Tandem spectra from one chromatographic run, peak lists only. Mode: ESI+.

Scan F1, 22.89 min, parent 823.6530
183.9681: 100, 764.4946: 30, 765.4884: 18, 763.5822: 4, 538.3082: 2

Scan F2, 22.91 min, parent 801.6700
183.9415: 100, 184.9530: 16, 783.5767: 15, 782.5684: 9, 185.9496: 5

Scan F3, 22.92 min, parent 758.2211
184.0733: 100, 281.0511: 87, 299.0618: 65, 341.0176: 64, 149.0449: 59
415.0369: 51, 221.0844: 46, 359.0287: 46, 355.0698: 41, 225.0430: 30
147.0656: 17, 239.0950: 15, 344.9762: 14, 429.0885: 13, 285.0098: 12
326.9663: 11, 207.0325: 10, 167.0554: 9, 598.5919: 7, 266.9984: 6
475.0038: 6, 400.9837: 5, 223.0632: 4, 124.9997: 3, 616.6014: 3
460.9521: 3, 262.2519: 3, 503.1096: 3, 295.1035: 2, 209.0120: 2

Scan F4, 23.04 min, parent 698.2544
221.0845: 100, 225.0430: 62, 149.0450: 47, 281.0514: 42, 239.0952: 30
299.0619: 28, 295.1032: 28, 207.0325: 20, 147.0657: 14, 369.1219: 10
355.0703: 9, 167.0556: 6, 209.0120: 5, 341.0183: 3, 313.1137: 3

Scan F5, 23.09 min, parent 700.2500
221.0844: 100, 225.0430: 64, 149.0448: 54, 223.0807: 34, 281.0512: 31
239.0952: 29, 299.0616: 24, 222.0849: 24, 295.1032: 23, 207.0324: 22
227.0394: 21, 283.0483: 18, 147.0657: 17, 226.0437: 13, 301.0596: 13
282.0510: 12, 151.0419: 10, 297.1010: 10, 241.0924: 9, 300.0627: 9
209.0279: 8, 150.0442: 8, 167.0554: 7, 240.0952: 7, 371.1208: 7
296.1031: 7, 369.1230: 6, 357.0706: 6, 208.0331: 6, 355.0661: 5
370.1216: 4, 313.1143: 3, 169.0511: 2, 637.6517: 2, 432.4543: 2
481.3327: 2

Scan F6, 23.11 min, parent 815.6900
184.0107: 100, 797.5960: 29, 185.0017: 25, 186.0379: 8, 796.5123: 3

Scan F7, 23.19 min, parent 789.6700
183.9701: 100, 184.9777: 18, 770.6048: 14, 771.6018: 11, 185.9692: 5

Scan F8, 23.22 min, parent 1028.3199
237.0793: 100, 238.0797: 21, 239.0757: 18, 223.0640: 6, 163.0605: 5
311.0967: 4, 149.0448: 3

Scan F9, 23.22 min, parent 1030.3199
237.0792: 100, 239.0757: 44, 238.0795: 34, 240.0759: 7, 223.0636: 7
207.0685: 5, 311.0988: 4, 225.0558: 3, 241.0726: 2, 163.0604: 2

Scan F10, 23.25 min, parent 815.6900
184.0369: 100, 797.7335: 38, 185.0383: 29, 186.1135: 9

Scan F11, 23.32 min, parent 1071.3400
1024.8206: 100, 997.7753: 52, 1013.0021: 51, 985.4764: 50, 1055.1243: 49
442.0239: 46, 1011.9619: 42, 934.1429: 41, 652.4791: 39, 809.5452: 38
838.6435: 38, 800.7874: 37, 938.6729: 31, 1003.1489: 30, 818.6273: 29
270.1718: 28, 787.7607: 27, 668.4299: 24, 907.6051: 24, 1007.9736: 23
638.2769: 23, 1057.3538: 22, 1049.9716: 20, 917.1970: 18, 894.4918: 17
897.9592: 15, 1025.8143: 15, 1053.8796: 14, 664.6057: 14, 783.8859: 13
1042.0983: 11, 660.5764: 10, 629.5721: 10, 655.5410: 10, 1005.7770: 8
884.0248: 8

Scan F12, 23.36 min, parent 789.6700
183.9964: 100, 184.9743: 23, 771.6531: 22, 186.0037: 8, 770.5430: 3

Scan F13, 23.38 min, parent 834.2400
355.0701: 100, 357.0675: 68, 221.0844: 66, 281.0512: 59, 149.0448: 57
356.0703: 47, 299.0619: 43, 341.0175: 29, 225.0428: 25, 239.0950: 23
283.0485: 23, 285.0097: 22, 417.0353: 20, 282.0518: 20, 415.0376: 20
359.0280: 19, 343.0154: 18, 223.0804: 17, 222.0852: 16, 300.0618: 16
301.0583: 15, 361.0253: 14, 416.0379: 12, 147.0654: 12, 266.9984: 12
342.0179: 11, 402.9814: 10, 360.0290: 10, 400.9841: 10, 287.0063: 9
401.9852: 8, 167.0557: 8, 344.9762: 8, 207.0326: 7, 151.0414: 7
286.0090: 7

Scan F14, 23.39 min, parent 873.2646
813.5339: 100, 814.5991: 30, 855.7285: 20, 690.8148: 13, 727.5941: 13
710.5980: 12, 805.4634: 11, 854.8323: 10, 835.8974: 10, 864.3400: 8
689.5039: 8, 826.7331: 6, 774.9702: 4, 857.8876: 3, 856.5751: 3
604.6106: 2, 614.3792: 2, 764.7119: 2

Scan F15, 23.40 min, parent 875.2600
692.4524: 100, 815.6056: 73, 816.5101: 31, 836.5776: 24, 835.6354: 13
857.6020: 12, 845.1343: 6, 733.3176: 6, 639.4596: 5, 809.7115: 4
838.4738: 4, 711.7129: 3, 837.7579: 3, 824.6271: 3, 183.9992: 3
833.2327: 3, 788.7319: 2

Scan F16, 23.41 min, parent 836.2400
652.6009: 100, 776.5943: 38, 653.6043: 28, 357.0677: 22, 221.0842: 13
146.9819: 13, 777.5979: 13, 149.0448: 13, 355.0704: 12, 356.0705: 10
281.0512: 9, 358.0678: 8, 283.0487: 7, 223.0809: 7, 299.0614: 6
282.0517: 6, 359.0649: 5, 301.0587: 5, 417.0329: 5, 343.0161: 5
225.0436: 5, 222.0845: 5, 285.0102: 4, 287.0064: 4, 300.0618: 4
361.0259: 4, 341.0167: 3, 418.0336: 3, 241.0919: 3, 266.9995: 3
151.0417: 3, 239.0955: 3, 612.6035: 3, 416.0377: 2, 286.0098: 2
147.0652: 2

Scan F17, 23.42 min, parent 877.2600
184.0732: 100, 694.5414: 14, 693.5450: 14, 124.9996: 4, 185.0773: 3
710.8389: 2, 248.9485: 2, 682.4326: 2, 787.0532: 2, 382.2744: 2

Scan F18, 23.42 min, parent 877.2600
694.5032: 100, 693.5139: 81, 184.0820: 24, 817.5708: 24, 859.3644: 19
692.5314: 13, 818.6144: 11, 815.4494: 6, 860.4285: 4, 640.3929: 4
836.7715: 4, 850.5008: 3, 639.2134: 3, 688.6484: 3, 621.5289: 3
579.7781: 2, 812.0936: 2, 438.1932: 2, 683.9210: 2, 521.4647: 2

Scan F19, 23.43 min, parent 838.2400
778.5637: 100, 779.5297: 18, 356.9839: 14, 777.5998: 14, 358.9909: 11
357.9883: 11, 356.0237: 6, 355.0999: 5, 654.6026: 4, 360.0770: 4
283.0508: 4, 507.0268: 2

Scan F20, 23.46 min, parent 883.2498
464.3533: 100, 822.6499: 72, 823.5969: 61, 824.5999: 37, 465.3564: 33
865.8223: 28, 864.7572: 27, 849.5964: 24, 524.3423: 21, 846.6225: 20
847.5981: 19, 836.7040: 16, 835.5712: 14, 853.1254: 11, 523.3438: 10
850.7253: 10, 702.7105: 9, 700.6175: 9, 721.6082: 8, 840.4774: 8
837.9031: 7, 821.0880: 6, 851.9509: 5, 684.6782: 5, 793.5075: 5
279.1941: 5, 783.8842: 5, 699.5333: 5, 698.1544: 5, 841.1318: 5
401.1920: 5, 376.3456: 4, 874.5928: 4, 828.5937: 4, 495.5301: 3
825.9325: 3

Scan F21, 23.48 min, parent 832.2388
355.0702: 100, 281.0513: 46, 221.0844: 45, 299.0618: 33, 149.0449: 33
341.0177: 26, 415.0371: 25, 285.0099: 20, 359.0287: 20, 225.0431: 19
239.0952: 14, 400.9846: 13, 266.9992: 10, 147.0657: 9, 344.9762: 7
429.0888: 6, 326.9662: 6, 207.0326: 6, 167.0554: 4, 418.9946: 4
475.0017: 2

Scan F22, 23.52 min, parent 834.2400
355.0699: 100, 221.0843: 72, 357.0677: 71, 149.0448: 60, 281.0515: 58
356.0708: 46, 299.0620: 46, 341.0176: 33, 225.0429: 29, 417.0344: 25
285.0094: 23, 239.0953: 21, 283.0490: 20, 301.0596: 20, 282.0512: 20
415.0374: 18, 359.0283: 17, 147.0654: 16, 343.0151: 15, 361.0261: 15
416.0378: 15, 222.0855: 13, 300.0604: 12, 223.0809: 12, 266.9994: 12
287.0078: 12, 207.0321: 10, 400.9821: 9, 342.0173: 9, 402.9799: 9
326.9665: 9, 167.0552: 9, 286.0098: 8, 344.9742: 8, 360.0324: 8
226.0443: 7

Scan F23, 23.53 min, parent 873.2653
813.5520: 100, 855.7225: 56, 814.5783: 41, 827.7662: 34, 854.6360: 24
570.4219: 18, 630.6748: 16, 836.5950: 15, 826.7707: 14, 795.5963: 14
309.3605: 14, 672.5615: 14, 711.5786: 12, 249.0935: 12, 591.4186: 12
770.7409: 12, 736.6841: 11, 810.7666: 11, 838.6105: 10, 811.9571: 10
685.4166: 9, 725.7745: 8, 692.3496: 8, 818.5864: 7, 704.2915: 6
753.2837: 6, 514.2524: 6, 652.6476: 6, 537.6740: 6, 859.5897: 5
600.6728: 5, 649.2859: 5, 768.0433: 5, 787.6125: 5, 810.0812: 5
758.8474: 5

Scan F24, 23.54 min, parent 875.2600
692.5876: 100, 816.5654: 60, 815.5425: 58, 857.9496: 23, 838.8099: 16
856.6155: 15, 836.7043: 12, 766.0681: 11, 691.5457: 10, 184.0541: 10
573.4210: 9, 835.6138: 9, 834.5095: 8, 849.5841: 6, 713.4769: 6
715.2403: 6, 762.7078: 5, 822.9485: 4, 799.1352: 4, 311.1196: 4
587.2990: 4, 453.3563: 4, 840.5556: 4, 662.4634: 3, 772.4720: 3
812.6246: 3, 725.6799: 3, 621.1647: 3, 637.2811: 2, 808.5748: 2
809.2197: 2, 632.3352: 2, 462.4609: 2

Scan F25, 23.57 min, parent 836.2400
652.6008: 100, 653.6043: 41, 776.5939: 32, 146.9818: 15, 777.5983: 11
357.0681: 7, 221.0840: 4, 281.0517: 4, 149.0448: 4, 355.0711: 4
356.0696: 4, 283.0484: 3, 223.0801: 3, 299.0628: 3, 301.0587: 2
151.0417: 2, 282.0524: 2, 612.6084: 2, 358.0666: 2, 630.6132: 2

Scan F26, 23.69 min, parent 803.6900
184.0191: 100, 784.6752: 19, 184.9788: 18, 785.6891: 9, 185.9698: 3

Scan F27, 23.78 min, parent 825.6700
766.5992: 100, 642.6069: 69, 825.6802: 24, 641.6047: 23, 765.5978: 20
640.6006: 7, 146.9819: 7, 620.6248: 2

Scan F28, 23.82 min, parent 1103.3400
237.0794: 100, 238.0798: 36, 239.0759: 23, 223.0635: 7, 311.0966: 5
163.0600: 5, 224.0644: 3, 240.0773: 3, 207.0668: 2, 207.0319: 2

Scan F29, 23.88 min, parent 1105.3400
237.0794: 100, 239.0758: 50, 238.0799: 45, 240.0769: 12, 223.0642: 6
207.0676: 5, 224.0638: 4, 163.0602: 4, 311.0970: 4, 225.0560: 4
312.1002: 4, 241.0721: 3, 313.0944: 3, 149.0447: 3

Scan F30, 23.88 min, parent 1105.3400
1056.1497: 100, 1054.9915: 15, 834.2036: 3, 237.0735: 2, 239.0316: 2
833.1545: 2, 832.1627: 2, 238.0442: 2

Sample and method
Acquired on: LTQ Velos ETD
Run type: pooled QC
Method: LC-MS/MS lipidomics positive mode
Dataset: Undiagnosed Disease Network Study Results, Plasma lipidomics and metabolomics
